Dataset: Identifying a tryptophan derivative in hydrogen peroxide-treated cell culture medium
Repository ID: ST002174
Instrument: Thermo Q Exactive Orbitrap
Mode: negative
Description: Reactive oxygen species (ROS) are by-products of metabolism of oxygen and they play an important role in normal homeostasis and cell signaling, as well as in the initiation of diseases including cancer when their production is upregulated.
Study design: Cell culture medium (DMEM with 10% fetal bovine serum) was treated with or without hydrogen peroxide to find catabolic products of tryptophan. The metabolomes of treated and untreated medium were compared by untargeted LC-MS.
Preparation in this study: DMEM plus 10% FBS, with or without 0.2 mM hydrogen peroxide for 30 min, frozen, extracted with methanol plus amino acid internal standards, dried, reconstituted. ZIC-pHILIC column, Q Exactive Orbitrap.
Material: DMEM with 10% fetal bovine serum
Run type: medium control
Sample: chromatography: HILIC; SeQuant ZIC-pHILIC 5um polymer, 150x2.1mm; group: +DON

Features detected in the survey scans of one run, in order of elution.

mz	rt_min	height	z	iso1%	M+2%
406.8708	24.54	1.2e5	-	-	-
295.1801	24.54	1.2e5	-	-	-
401.3063	24.54	1.2e5	-	-	-
157.1315	24.54	1.1e5	-	-	-
134.5944	24.54	1.1e5	-	-	-
875.7382	24.54	1.0e5	-	-	-
402.8834	24.54	1.0e5	-	-	-
622.8184	24.54	9.9e4	-	-	-
189.0802	24.54	9.9e4	-	-	-
335.2310	24.54	9.7e4	-	-	-
81.2717	24.54	8.8e4	-	-	-
100.9289	24.54	8.7e4	-	-	-
294.6292	24.54	8.6e4	-	-	-
873.7650	24.54	8.5e4	-	-	-
706.2996	24.54	8.4e4	-	-	-
133.2739	24.54	8.0e4	-	-	-
705.7743	24.54	7.4e4	-	-	-
203.7909	24.54	6.7e4	-	-	-
873.3811	24.58	2.6e5	-	-	-
182.9992	24.58	2.5e5	-	-	-
228.9572	24.58	2.4e5	-	-	-
772.2468	24.58	2.4e5	2	71	-
144.9430	24.58	2.3e5	-	-	-
516.3530	24.58	2.2e5	2	49	-
769.7725	24.58	2.1e5	-	-	-
611.3269	24.58	2.1e5	-	-	-
538.3347	24.58	2.1e5	2	60	-
261.9176	24.58	2.0e5	-	-	-
303.9090	24.58	2.0e5	-	-	-
789.7820	24.58	1.9e5	-	-	-
296.9193	24.58	1.8e5	-	-	-
367.7553	24.58	1.8e5	-	-	-
288.9643	24.58	1.6e5	-	-	-
274.9258	24.58	1.6e5	-	-	-
746.7572	24.58	1.6e5	-	-	-
399.8703	24.58	1.5e5	-	-	-
602.3083	24.58	1.5e5	2	65	-
895.3722	24.58	1.4e5	-	-	-
730.7880	24.58	1.4e5	-	-	-
895.7474	24.58	1.4e5	-	-	-
314.9185	24.58	1.4e5	-	-	-
864.7466	24.58	1.4e5	-	-	-
279.3453	24.58	1.3e5	-	-	-
78.4871	24.58	1.3e5	-	-	-
906.7378	24.58	1.3e5	-	-	-
71.5412	24.58	1.2e5	-	-	-
703.5156	24.58	1.1e5	-	-	-
373.8847	24.58	1.1e5	-	-	-
201.3348	24.58	1.1e5	-	-	-
187.0008	24.58	1.1e5	-	-	-
801.4240	24.58	1.1e5	-	-	-
299.2653	24.58	1.0e5	-	-	-
642.3289	24.58	1.0e5	-	-	-
773.4343	24.58	9.6e4	-	-	-
898.2086	24.58	9.3e4	-	-	-
157.1333	24.58	9.3e4	-	-	-
400.4334	24.58	8.9e4	-	-	-
342.8977	24.58	8.9e4	-	-	-
68.9590	24.58	8.8e4	-	-	-
180.7649	24.58	8.0e4	-	-	-
105.0386	24.58	7.0e4	-	-	-
855.7285	24.61	2.6e5	-	-	-
813.7360	24.61	2.6e5	-	-	-
482.8783	24.61	2.5e5	-	-	-
826.7321	24.61	2.4e5	-	-	-
702.7927	24.61	2.4e5	-	-	-
577.8518	24.61	2.3e5	-	-	-
950.6890	24.61	2.2e5	-	-	-
150.9615	24.61	2.2e5	-	-	-
683.7764	24.61	2.1e5	-	-	-
84.9896	24.61	2.0e5	-	-	-
689.4534	24.61	1.9e5	-	-	-
701.4780	24.61	1.8e5	-	-	-
314.9045	24.61	1.7e5	-	-	-
569.3353	24.61	1.7e5	-	-	-
145.0068	24.61	1.7e5	-	-	-
527.8312	24.61	1.6e5	-	-	-
703.8263	24.61	1.6e5	-	-	-
724.7764	24.61	1.5e5	-	-	-
226.2705	24.61	1.4e5	-	-	-
208.9536	24.61	1.4e5	-	-	-
754.4178	24.61	1.3e5	-	-	-
682.1255	24.61	1.3e5	-	-	-
355.9204	24.61	1.3e5	-	-	-
187.9547	24.61	1.3e5	-	-	-
242.9448	24.61	1.2e5	-	-	-
970.6837	24.61	1.2e5	-	-	-
732.7609	24.61	1.2e5	-	-	-
628.5253	24.61	1.2e5	-	-	-
461.7738	24.61	1.2e5	-	-	-
776.8183	24.61	1.1e5	-	-	-
269.0055	24.61	1.1e5	-	-	-
440.6932	24.61	1.0e5	3	102	-
760.0973	24.61	1.0e5	-	-	-
825.0621	24.61	9.7e4	-	-	-
115.4438	24.61	9.4e4	-	-	-
680.8109	24.61	9.0e4	-	-	-
179.9858	24.61	8.9e4	-	-	-
354.9363	24.61	8.2e4	-	-	-
115.4449	24.61	7.7e4	-	-	-
